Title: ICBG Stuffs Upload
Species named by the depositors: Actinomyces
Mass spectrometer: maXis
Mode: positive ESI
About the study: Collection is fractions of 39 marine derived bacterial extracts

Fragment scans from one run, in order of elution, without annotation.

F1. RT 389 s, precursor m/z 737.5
-----
737.5   1.000
171.3   0.559
289.2   0.473
676.1   0.452
429.1   0.430
379.2   0.419
497.9   0.409
682.7   0.409
135.0   0.398
622.3   0.398
678.0   0.398
538.8   0.387
313.1   0.376
378.9   0.376
417.1   0.376
293.2   0.344
431.8   0.344
181.1   0.323
330.9   0.323
577.1   0.312
626.7   0.312
737.6   0.290
-----

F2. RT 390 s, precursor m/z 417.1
-----
279.1   1.000
280.1   0.264
268.0   0.208
326.0   0.192
206.0   0.186
275.9   0.182
302.9   0.182
251.1   0.179
127.0   0.176
210.5   0.176
280.1   0.176
182.7   0.169
337.1   0.169
320.1   0.160
259.1   0.156
296.9   0.153
53.8   0.150
212.0   0.150
336.5   0.150
80.3   0.147
252.9   0.147
179.1   0.143
-----

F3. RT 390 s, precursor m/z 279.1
-----
163.0   1.000
279.1   0.737
145.0   0.497
237.1   0.363
192.9   0.318
223.0   0.318
279.1   0.318
52.8   0.296
133.1   0.296
179.1   0.296
190.4   0.296
203.9   0.296
238.9   0.285
152.1   0.279
251.1   0.279
127.0   0.268
200.0   0.262
236.0   0.262
96.0   0.257
144.9   0.257
146.0   0.246
165.0   0.240
-----

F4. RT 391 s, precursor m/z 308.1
-----
279.1   1.000
251.1   0.836
155.2   0.664
178.1   0.644
171.0   0.635
268.0   0.625
280.1   0.586
75.1   0.577
166.1   0.558
153.0   0.539
206.1   0.539
281.1   0.539
132.1   0.519
211.0   0.519
218.9   0.519
272.9   0.500
152.1   0.490
177.1   0.461
262.1   0.452
52.1   0.442
180.1   0.433
181.1   0.433
-----

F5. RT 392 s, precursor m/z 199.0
-----
175.0   1.000
138.9   0.804
159.0   0.729
132.9   0.561
121.0   0.523
165.0   0.523
121.0   0.495
102.0   0.467
177.0   0.458
177.0   0.458
177.9   0.439
157.0   0.393
122.9   0.374
140.9   0.355
151.0   0.346
176.0   0.346
107.0   0.318
114.4   0.308
183.6   0.308
194.0   0.290
57.4   0.243
141.0   0.234
-----

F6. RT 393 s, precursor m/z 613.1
-----
585.1   1.000
497.1   0.595
571.1   0.589
570.1   0.551
514.1   0.519
279.1   0.481
500.1   0.351
265.1   0.335
469.1   0.319
498.1   0.313
586.1   0.313
289.1   0.292
525.1   0.286
543.1   0.286
242.2   0.281
502.1   0.281
264.5   0.265
284.1   0.265
544.1   0.265
423.8   0.260
499.1   0.254
145.1   0.249
-----

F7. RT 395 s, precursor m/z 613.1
-----
585.1   1.000
497.1   0.774
570.1   0.738
514.1   0.580
571.1   0.508
542.1   0.497
279.1   0.431
524.9   0.385
568.1   0.333
498.1   0.287
469.1   0.282
499.1   0.277
146.8   0.272
269.1   0.261
429.1   0.256
441.1   0.256
266.1   0.251
496.8   0.251
280.1   0.241
486.1   0.241
585.2   0.241
514.8   0.236
-----

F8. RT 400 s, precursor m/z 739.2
-----
637.1   1.000
739.2   0.480
639.1   0.427
638.1   0.333
211.0   0.311
287.0   0.307
265.1   0.289
636.7   0.258
279.1   0.249
521.7   0.236
151.9   0.213
500.8   0.213
135.1   0.209
280.1   0.204
594.2   0.200
330.9   0.196
554.1   0.196
555.1   0.196
607.1   0.196
628.7   0.196
650.7   0.196
628.4   0.191
-----

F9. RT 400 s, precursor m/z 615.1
-----
554.1   1.000
265.0   0.909
279.1   0.708
555.1   0.640
307.1   0.518
76.3   0.415
289.0   0.415
192.4   0.396
343.1   0.329
488.8   0.317
541.1   0.317
113.9   0.311
587.1   0.305
68.7   0.293
290.1   0.293
335.1   0.293
503.3   0.293
571.1   0.293
264.1   0.287
499.1   0.287
309.1   0.281
515.1   0.281
-----

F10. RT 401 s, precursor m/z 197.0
-----
175.0   1.000
157.0   0.636
139.0   0.344
107.0   0.305
49.1   0.292
141.0   0.285
89.5   0.278
131.6   0.271
151.0   0.185
169.7   0.079
-----

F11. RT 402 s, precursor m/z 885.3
-----
783.2   1.000
765.2   0.480
696.2   0.387
482.1   0.318
801.2   0.318
784.2   0.306
605.9   0.301
126.1   0.283
330.7   0.283
603.2   0.283
496.3   0.272
567.1   0.272
556.8   0.266
645.0   0.266
679.2   0.266
472.9   0.260
539.1   0.260
177.1   0.254
867.3   0.254
277.1   0.237
612.1   0.237
869.3   0.237
-----

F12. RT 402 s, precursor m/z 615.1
-----
307.2   1.000
555.1   0.836
279.1   0.710
427.1   0.409
248.2   0.390
250.1   0.346
526.1   0.346
46.2   0.340
151.6   0.340
289.2   0.340
95.6   0.333
151.1   0.333
248.1   0.321
181.1   0.308
160.1   0.283
177.1   0.283
438.2   0.277
110.1   0.271
286.7   0.271
196.4   0.264
251.1   0.264
308.2   0.264
-----

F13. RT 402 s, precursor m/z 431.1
-----
279.1   1.000
99.7   0.323
212.9   0.311
163.0   0.305
173.6   0.305
256.9   0.293
98.1   0.281
234.1   0.281
237.1   0.274
280.1   0.268
113.2   0.262
358.8   0.256
301.0   0.250
300.9   0.244
232.1   0.238
207.1   0.226
338.9   0.226
226.9   0.207
431.3   0.201
171.2   0.195
263.1   0.195
371.2   0.195
-----

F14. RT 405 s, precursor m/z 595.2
-----
595.2   1.000
593.4   0.432
535.3   0.410
189.0   0.360
340.0   0.360
184.1   0.345
236.1   0.317
444.8   0.317
510.5   0.317
256.1   0.302
261.1   0.302
409.3   0.302
461.8   0.302
462.8   0.302
182.0   0.295
457.0   0.288
361.2   0.281
537.3   0.281
317.2   0.273
368.1   0.266
368.9   0.266
387.2   0.259
-----

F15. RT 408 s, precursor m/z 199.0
-----
157.0   1.000
175.0   0.796
139.0   0.439
176.0   0.265
91.1   0.255
170.0   0.255
71.1   0.250
158.0   0.240
123.0   0.230
139.0   0.230
120.9   0.224
122.9   0.224
123.0   0.214
132.4   0.214
195.0   0.214
179.0   0.204
168.9   0.199
151.0   0.194
121.7   0.184
187.0   0.184
105.1   0.179
62.6   0.163
-----

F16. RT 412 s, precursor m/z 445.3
-----
445.3   1.000
333.2   0.365
192.2   0.349
445.3   0.317
395.1   0.310
443.3   0.302
120.3   0.286
51.9   0.278
331.2   0.238
135.7   0.190
399.2   0.167
383.1   0.135
311.7   0.103
-----

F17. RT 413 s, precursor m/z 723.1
-----
723.1   1.000
585.1   0.490
542.1   0.411
571.1   0.396
570.1   0.366
586.1   0.345
635.1   0.303
514.1   0.270
506.8   0.228
543.1   0.225
573.6   0.204
108.4   0.186
607.1   0.177
716.8   0.177
280.1   0.165
485.7   0.165
469.1   0.162
515.1   0.162
375.0   0.159
497.1   0.156
526.1   0.156
541.1   0.156
-----

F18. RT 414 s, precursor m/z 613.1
-----
514.1   1.000
279.1   0.757
570.1   0.639
585.1   0.569
497.1   0.540
470.1   0.416
303.1   0.406
542.1   0.386
469.1   0.332
572.1   0.322
515.1   0.317
571.1   0.312
265.1   0.307
469.1   0.307
471.2   0.272
514.2   0.272
499.1   0.267
544.1   0.252
430.1   0.248
525.1   0.243
573.1   0.243
454.6   0.238
-----

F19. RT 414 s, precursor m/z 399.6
-----
139.0   1.000
140.7   0.869
277.5   0.869
267.1   0.836
171.0   0.787
127.0   0.771
260.9   0.705
265.1   0.672
330.0   0.672
293.2   0.639
98.0   0.606
339.2   0.541
346.9   0.541
165.1   0.524
151.1   0.394
267.7   0.328
282.9   0.279
323.2   0.262
372.9   0.246
-----

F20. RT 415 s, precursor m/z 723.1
-----
723.1   1.000
97.0   0.847
267.1   0.806
241.5   0.778
279.1   0.722
291.1   0.722
421.2   0.722
570.9   0.667
721.5   0.667
606.7   0.653
514.1   0.639
207.1   0.611
253.1   0.611
390.5   0.597
636.1   0.597
556.7   0.583
93.2   0.569
525.1   0.556
570.1   0.556
586.2   0.542
586.1   0.528
295.2   0.500
-----

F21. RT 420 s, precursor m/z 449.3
-----
449.3   1.000
447.3   0.473
149.0   0.434
165.1   0.419
186.1   0.403
111.0   0.395
323.2   0.395
208.7   0.388
236.9   0.380
235.1   0.341
281.1   0.341
449.3   0.333
339.1   0.318
389.2   0.310
359.2   0.302
449.4   0.295
334.2   0.287
189.0   0.279
303.1   0.279
232.9   0.271
159.0   0.264
284.2   0.264
-----

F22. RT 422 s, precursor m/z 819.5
-----
421.2   1.000
422.2   0.505
221.1   0.489
321.1   0.441
610.7   0.333
239.0   0.258
423.3   0.237
423.1   0.215
301.2   0.204
681.3   0.204
147.0   0.199
129.2   0.194
261.1   0.194
424.2   0.188
208.9   0.177
688.3   0.177
387.0   0.172
817.5   0.172
494.9   0.167
643.4   0.167
672.7   0.167
229.0   0.161
-----

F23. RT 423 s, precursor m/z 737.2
-----
737.2   1.000
585.1   0.450
607.1   0.445
635.1   0.397
184.1   0.258
542.1   0.254
543.1   0.249
592.1   0.244
151.1   0.239
637.1   0.220
695.1   0.206
237.1   0.201
614.1   0.201
554.1   0.196
582.2   0.196
616.1   0.196
635.1   0.191
635.1   0.191
434.8   0.187
525.1   0.187
641.3   0.187
613.5   0.182
-----

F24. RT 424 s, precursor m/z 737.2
-----
737.2   1.000
574.0   0.324
220.9   0.317
251.1   0.317
290.3   0.303
292.9   0.303
507.1   0.289
421.2   0.282
199.8   0.275
635.1   0.275
263.1   0.268
542.1   0.268
653.1   0.268
262.9   0.260
324.1   0.260
367.2   0.260
307.1   0.246
636.1   0.239
542.8   0.232
565.1   0.232
480.1   0.225
540.8   0.225
-----

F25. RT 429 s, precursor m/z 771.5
-----
771.5   1.000
362.9   0.379
527.2   0.323
402.2   0.311
355.1   0.273
497.8   0.267
651.1   0.267
316.2   0.261
685.4   0.261
437.2   0.248
223.1   0.242
359.2   0.242
360.1   0.230
465.2   0.230
699.4   0.230
226.9   0.224
294.9   0.211
480.7   0.211
619.3   0.211
508.3   0.199
645.3   0.193
584.4   0.186
-----

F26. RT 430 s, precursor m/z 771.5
-----
771.5   1.000
687.4   0.214
200.9   0.210
240.1   0.198
754.6   0.198
72.5   0.194
365.3   0.194
570.4   0.194
223.1   0.190
769.4   0.190
685.4   0.185
768.0   0.185
263.1   0.169
598.8   0.169
292.9   0.161
734.2   0.161
287.2   0.157
544.8   0.145
512.3   0.141
742.6   0.141
430.8   0.137
505.7   0.137
-----

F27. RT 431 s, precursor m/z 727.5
-----
727.5   1.000
252.9   0.242
724.5   0.242
350.1   0.201
414.6   0.201
199.1   0.197
247.1   0.197
185.1   0.193
331.3   0.188
578.8   0.188
148.1   0.184
437.2   0.184
184.1   0.180
301.2   0.180
518.8   0.180
727.6   0.180
707.2   0.176
253.1   0.172
319.1   0.172
479.2   0.172
135.0   0.168
301.1   0.164
-----

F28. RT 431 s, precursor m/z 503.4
-----
503.4   1.000
177.1   0.401
323.2   0.387
485.3   0.350
429.8   0.336
49.8   0.328
322.0   0.328
359.2   0.328
163.1   0.321
441.3   0.307
300.9   0.285
345.2   0.285
323.9   0.277
162.9   0.263
284.5   0.263
321.3   0.255
503.3   0.255
251.1   0.248
227.7   0.241
228.7   0.241
442.3   0.234
351.2   0.226
-----

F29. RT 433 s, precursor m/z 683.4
-----
683.4   1.000
597.4   0.171
491.8   0.160
215.1   0.142
333.0   0.137
406.9   0.137
488.7   0.131
59.8   0.125
208.4   0.120
558.3   0.120
136.3   0.117
139.1   0.117
232.1   0.117
287.2   0.117
141.1   0.114
155.1   0.108
585.7   0.108
220.9   0.105
526.8   0.105
567.4   0.105
598.3   0.105
210.7   0.103
-----

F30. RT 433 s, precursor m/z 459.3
-----
459.3   1.000
371.3   0.703
332.5   0.626
459.3   0.561
305.2   0.549
426.2   0.461
430.3   0.450
457.4   0.450
355.2   0.439
177.8   0.396
289.2   0.396
218.9   0.363
264.9   0.341
307.1   0.297
48.2   0.242
291.1   0.242
401.2   0.176
398.2   0.165
404.9   0.165
336.6   0.132
221.2   0.055
-----

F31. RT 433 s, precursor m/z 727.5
-----
727.5   1.000
125.0   0.583
89.4   0.531
685.4   0.531
208.1   0.510
137.2   0.490
123.0   0.448
131.0   0.448
181.1   0.448
485.3   0.448
500.8   0.438
528.8   0.438
250.9   0.427
86.2   0.417
727.5   0.417
226.9   0.406
395.2   0.406
416.9   0.406
472.7   0.406
601.2   0.406
427.9   0.385
682.8   0.385
-----

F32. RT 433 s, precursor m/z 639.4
-----
639.4   1.000
426.8   0.267
197.1   0.243
295.1   0.238
170.1   0.233
639.0   0.223
457.5   0.209
211.1   0.204
424.5   0.204
277.0   0.199
605.4   0.194
239.1   0.189
554.3   0.189
637.4   0.189
87.7   0.184
167.0   0.184
347.2   0.180
432.9   0.180
216.1   0.175
227.0   0.175
382.9   0.175
301.1   0.160
-----

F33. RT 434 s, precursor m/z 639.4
-----
639.4   1.000
620.0   0.208
232.1   0.171
554.3   0.160
322.9   0.157
553.3   0.154
186.1   0.151
391.2   0.145
639.5   0.134
109.6   0.131
617.0   0.131
155.1   0.125
271.2   0.125
575.3   0.125
127.1   0.122
287.1   0.122
332.2   0.122
203.0   0.120
198.7   0.114
433.0   0.114
395.1   0.111
629.7   0.111
-----

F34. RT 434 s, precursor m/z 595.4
-----
595.4   1.000
509.3   0.350
142.0   0.264
375.6   0.259
595.5   0.249
422.8   0.244
475.3   0.234
407.1   0.228
230.1   0.213
191.1   0.208
243.1   0.198
171.1   0.193
260.1   0.193
339.4   0.188
142.1   0.183
184.9   0.183
235.1   0.162
591.9   0.162
222.1   0.157
249.0   0.157
326.3   0.157
595.2   0.152
-----

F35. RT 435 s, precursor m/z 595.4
-----
595.4   1.000
155.1   0.223
259.1   0.216
245.1   0.213
482.9   0.192
111.0   0.188
458.2   0.181
415.2   0.170
428.9   0.170
207.1   0.167
298.9   0.163
267.1   0.160
156.1   0.156
562.4   0.156
214.1   0.152
322.8   0.152
469.2   0.152
396.9   0.149
232.1   0.142
525.3   0.142
548.8   0.142
392.9   0.138
-----

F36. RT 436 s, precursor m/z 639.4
-----
639.4   1.000
554.3   0.344
639.1   0.339
132.7   0.328
123.1   0.312
545.2   0.302
364.9   0.297
188.1   0.292
498.9   0.276
624.1   0.276
117.1   0.255
165.1   0.250
371.2   0.250
637.2   0.245
388.9   0.224
141.1   0.214
513.3   0.208
637.3   0.208
463.8   0.182
553.3   0.177
123.8   0.167
301.2   0.161
-----

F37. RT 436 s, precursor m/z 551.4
-----
551.4   1.000
466.3   0.417
262.5   0.410
221.0   0.403
305.2   0.374
475.3   0.331
501.7   0.317
233.1   0.302
315.2   0.288
527.3   0.288
116.0   0.281
447.1   0.273
165.1   0.259
390.9   0.245
551.3   0.237
551.4   0.237
289.0   0.223
465.2   0.223
349.3   0.216
304.8   0.187
444.8   0.122
199.1   0.050
-----

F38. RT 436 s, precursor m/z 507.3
-----
507.3   1.000
505.4   0.397
505.4   0.397
389.3   0.372
127.0   0.355
195.1   0.331
261.1   0.322
157.1   0.306
505.3   0.306
226.9   0.298
332.0   0.298
142.1   0.289
167.8   0.289
320.9   0.289
238.9   0.281
454.2   0.281
371.2   0.273
412.3   0.273
504.8   0.273
263.1   0.264
325.9   0.264
360.9   0.264
-----

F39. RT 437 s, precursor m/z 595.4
-----
595.4   1.000
68.9   0.323
239.0   0.270
574.4   0.270
265.0   0.259
155.1   0.254
215.1   0.238
243.1   0.238
255.0   0.228
509.3   0.228
595.5   0.228
291.1   0.206
595.5   0.206
223.1   0.201
235.1   0.201
469.2   0.201
595.2   0.201
398.8   0.190
525.3   0.185
591.9   0.185
396.2   0.180
532.8   0.175
-----

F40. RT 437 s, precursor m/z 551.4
-----
551.4   1.000
551.4   0.218
465.2   0.184
199.1   0.106
178.1   0.104
148.9   0.093
295.2   0.093
287.1   0.091
400.2   0.089
132.9   0.087
551.5   0.087
127.0   0.085
268.6   0.085
254.1   0.083
359.9   0.083
163.9   0.081
508.2   0.081
549.4   0.081
257.1   0.074
452.0   0.074
139.0   0.072
475.4   0.072
-----

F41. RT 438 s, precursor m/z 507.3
-----
507.3   1.000
155.1   0.133
196.9   0.128
259.2   0.122
434.3   0.122
235.1   0.120
243.1   0.120
212.6   0.115
323.2   0.115
207.1   0.112
421.2   0.112
224.9   0.107
236.9   0.107
407.2   0.107
231.9   0.104
357.2   0.104
381.2   0.104
444.3   0.104
209.1   0.099
368.8   0.096
127.0   0.094
183.1   0.094
-----

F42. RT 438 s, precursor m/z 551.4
-----
551.4   1.000
549.4   0.249
551.5   0.245
530.4   0.241
162.3   0.212
235.1   0.203
430.0   0.199
159.1   0.195
213.0   0.195
76.4   0.183
327.8   0.183
504.1   0.178
293.1   0.174
465.3   0.174
551.7   0.174
492.3   0.166
549.2   0.162
94.2   0.158
199.1   0.158
465.2   0.158
127.0   0.154
284.9   0.154
-----

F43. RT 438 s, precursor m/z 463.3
-----
463.3   1.000
350.2   0.128
66.5   0.118
156.1   0.115
223.8   0.115
391.2   0.115
81.0   0.105
118.7   0.105
162.9   0.105
301.9   0.105
188.1   0.103
199.1   0.100
379.1   0.097
276.1   0.095
284.2   0.095
434.3   0.095
146.0   0.092
250.1   0.092
262.2   0.090
377.2   0.090
127.0   0.085
277.2   0.079
-----

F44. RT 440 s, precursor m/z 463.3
-----
463.3   1.000
337.2   0.149
111.0   0.121
392.2   0.112
373.3   0.087
148.9   0.085
250.9   0.085
377.2   0.085
461.3   0.083
158.9   0.082
199.1   0.082
435.2   0.082
456.2   0.080
390.0   0.078
276.1   0.076
218.1   0.072
340.6   0.071
398.5   0.067
404.0   0.067
68.6   0.065
171.1   0.065
238.5   0.063
-----

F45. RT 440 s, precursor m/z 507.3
-----
507.3   1.000
421.2   0.168
243.1   0.161
371.1   0.161
402.9   0.161
129.5   0.158
256.9   0.152
335.2   0.149
215.1   0.143
236.1   0.143
490.3   0.143
483.2   0.140
302.9   0.137
124.1   0.130
322.2   0.127
127.0   0.124
451.3   0.124
207.2   0.121
347.1   0.121
235.2   0.118
135.1   0.115
109.1   0.112
-----

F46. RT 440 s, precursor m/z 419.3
-----
419.3   1.000
293.1   0.138
274.5   0.110
150.0   0.108
417.2   0.106
120.2   0.092
52.8   0.090
155.1   0.088
280.9   0.088
287.9   0.084
373.2   0.084
142.1   0.080
346.2   0.080
294.1   0.078
347.6   0.078
185.1   0.076
334.2   0.076
236.3   0.072
52.5   0.068
372.2   0.068
277.1   0.064
332.3   0.064
-----

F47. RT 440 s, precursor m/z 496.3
-----
496.3   1.000
159.0   0.631
346.3   0.496
227.0   0.346
322.8   0.316
404.8   0.301
184.1   0.271
384.8   0.271
195.6   0.226
322.9   0.203
416.9   0.195
298.3   0.173
380.9   0.128
493.3   0.120
231.5   0.075
363.8   0.038
-----

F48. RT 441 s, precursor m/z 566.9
-----
159.0   1.000
227.0   0.752
227.1   0.535
322.9   0.456
301.1   0.446
390.9   0.436
423.3   0.436
277.2   0.426
565.4   0.426
469.8   0.406
349.2   0.396
153.1   0.386
328.2   0.386
362.2   0.386
393.2   0.386
564.4   0.376
394.9   0.366
364.9   0.356
508.3   0.356
224.9   0.337
563.8   0.337
564.4   0.317
-----

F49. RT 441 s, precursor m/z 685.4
-----
685.4   1.000
661.4   0.634
227.0   0.548
413.8   0.548
235.1   0.538
209.1   0.495
365.8   0.495
97.1   0.473
335.3   0.473
448.2   0.452
496.4   0.430
683.4   0.419
363.2   0.409
460.9   0.409
187.1   0.398
240.2   0.376
48.5   0.365
522.8   0.365
191.1   0.355
437.1   0.355
620.5   0.355
317.2   0.344
-----

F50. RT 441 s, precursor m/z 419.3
-----
419.3   1.000
333.2   0.308
130.5   0.239
306.2   0.219
199.1   0.206
321.3   0.202
98.1   0.194
240.9   0.182
262.9   0.174
118.9   0.170
294.8   0.170
160.0   0.166
282.9   0.166
232.8   0.162
293.1   0.158
314.2   0.158
64.6   0.154
247.2   0.150
149.0   0.146
129.3   0.142
290.3   0.142
362.2   0.142
-----

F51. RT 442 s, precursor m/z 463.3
-----
463.3   1.000
337.2   0.343
221.2   0.184
337.2   0.184
249.2   0.181
165.1   0.170
235.1   0.159
114.7   0.148
388.9   0.134
461.3   0.134
264.8   0.130
305.0   0.130
305.2   0.130
375.2   0.130
111.1   0.123
335.2   0.112
377.2   0.112
47.9   0.105
458.3   0.105
406.3   0.101
463.4   0.097
463.4   0.094
-----

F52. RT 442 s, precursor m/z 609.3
-----
609.3   1.000
269.1   0.194
278.9   0.175
69.2   0.172
310.9   0.168
209.0   0.157
240.9   0.157
49.0   0.149
334.3   0.149
606.4   0.149
135.1   0.146
377.9   0.146
314.1   0.142
271.0   0.131
168.5   0.127
327.1   0.127
516.3   0.123
414.8   0.119
490.7   0.119
329.2   0.116
281.1   0.112
301.1   0.112
-----

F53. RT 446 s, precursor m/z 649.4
-----
649.4   1.000
124.1   0.252
350.2   0.228
366.2   0.208
95.6   0.196
203.1   0.188
468.8   0.188
141.0   0.180
332.9   0.176
237.2   0.172
142.9   0.168
107.0   0.164
222.9   0.164
281.1   0.160
414.8   0.160
93.6   0.156
619.0   0.156
116.1   0.152
583.4   0.148
203.0   0.144
388.2   0.144
419.3   0.144
-----

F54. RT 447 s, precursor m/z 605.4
-----
605.4   1.000
346.1   0.185
291.2   0.181
463.3   0.181
159.0   0.177
355.9   0.177
571.9   0.172
291.2   0.164
415.2   0.164
481.9   0.164
48.7   0.159
129.0   0.159
539.3   0.155
193.1   0.151
237.0   0.151
382.9   0.147
447.2   0.142
352.2   0.125
539.2   0.121
588.4   0.121
222.1   0.116
277.6   0.108
-----

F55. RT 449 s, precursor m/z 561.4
-----
561.4   1.000
240.9   0.301
470.3   0.251
174.8   0.237
401.2   0.228
377.3   0.215
244.9   0.196
374.0   0.196
89.6   0.192
265.1   0.192
330.9   0.192
321.2   0.183
391.2   0.178
302.9   0.173
326.9   0.173
544.4   0.169
235.1   0.164
516.4   0.164
288.9   0.155
382.8   0.155
308.9   0.151
343.2   0.146
-----

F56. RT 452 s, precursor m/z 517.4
-----
517.4   1.000
515.5   0.592
138.2   0.362
460.8   0.342
403.3   0.329
45.9   0.322
419.3   0.296
472.3   0.296
179.1   0.283
517.4   0.270
376.8   0.263
359.2   0.257
426.8   0.257
278.2   0.237
359.8   0.230
515.4   0.230
251.0   0.224
262.9   0.217
385.3   0.217
197.0   0.211
362.8   0.211
346.2   0.197
-----

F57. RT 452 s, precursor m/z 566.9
-----
159.0   1.000
226.9   0.571
433.4   0.403
516.9   0.403
390.8   0.370
277.2   0.361
365.9   0.361
383.0   0.361
279.2   0.328
507.3   0.328
426.2   0.311
381.2   0.302
306.9   0.294
343.9   0.294
91.0   0.286
564.3   0.286
497.0   0.277
186.1   0.269
564.4   0.269
172.1   0.260
465.3   0.252
309.2   0.235
-----

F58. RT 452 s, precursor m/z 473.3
-----
473.3   1.000
429.3   0.127
312.9   0.120
172.1   0.116
443.4   0.113
454.9   0.109
457.3   0.109
90.0   0.106
333.2   0.106
67.6   0.094
384.8   0.094
181.1   0.092
349.9   0.090
445.0   0.090
208.6   0.087
221.1   0.085
277.2   0.085
289.1   0.073
331.3   0.073
385.2   0.073
360.0   0.071
459.3   0.068
-----

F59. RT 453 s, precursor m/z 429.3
-----
429.3   1.000
413.3   0.325
317.1   0.301
161.1   0.294
159.0   0.270
224.9   0.270
311.3   0.245
45.4   0.221
203.1   0.221
362.8   0.221
369.1   0.221
136.3   0.190
321.2   0.184
360.2   0.166
399.3   0.141
228.0   0.117
133.1   0.031
-----

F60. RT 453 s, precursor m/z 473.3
-----
473.3   1.000
233.1   0.345
334.8   0.345
135.1   0.331
292.9   0.331
365.2   0.302
413.4   0.302
203.1   0.288
244.9   0.281
444.2   0.281
332.9   0.273
457.4   0.266
471.4   0.266
279.2   0.252
473.4   0.252
263.1   0.245
417.3   0.230
387.1   0.216
387.3   0.187
405.8   0.187
468.3   0.173
466.9   0.166
-----
